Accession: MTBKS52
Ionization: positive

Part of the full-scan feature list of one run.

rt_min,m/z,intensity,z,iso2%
18.38,130.002,4.1e0,-,-
18.39,110.016,1.0e1,-,-
18.39,102.097,1.0e1,-,-
18.42,118.947,3.3e1,-,-
18.42,154.969,1.8e1,-,-
18.42,158.006,1.0e1,-,-
18.42,113.877,4.1e0,-,-
18.43,415.752,4.1e0,-,-
18.44,112.966,1.6e1,-,-
18.44,100.936,1.3e1,-,-
18.46,143.962,4.3e1,-,-
18.46,137.970,1.2e1,-,-
18.46,107.951,7.5e0,-,-
18.47,139.034,7.0e0,-,-
18.47,149.956,6.8e0,-,-
18.47,152.968,3.0e0,-,-
18.48,107.072,6.1e0,-,-
18.48,247.875,5.1e0,-,-
18.48,100.014,4.1e0,-,-
18.49,287.898,2.0e1,-,-
18.49,160.989,1.8e1,-,-
18.49,406.806,6.1e0,-,-
18.49,103.958,6.1e0,-,-
18.49,138.980,5.1e0,-,-
18.50,102.092,1.5e1,-,-
18.50,146.941,1.1e1,-,-
18.50,144.965,1.1e1,-,-
18.51,142.966,4.3e1,-,-
18.51,145.934,2.6e1,-,-
18.51,193.923,1.7e1,-,-
18.52,101.971,8.1e0,-,-
18.53,117.939,2.8e1,-,-
18.53,305.909,8.1e0,-,-
18.53,281.048,5.1e0,-,-
18.54,143.963,3.7e1,-,-
18.54,128.957,3.5e1,-,-
18.54,260.885,7.5e0,-,-
18.54,105.961,4.1e0,-,-
18.56,258.893,3.9e1,-,-
18.56,100.940,2.2e1,-,-
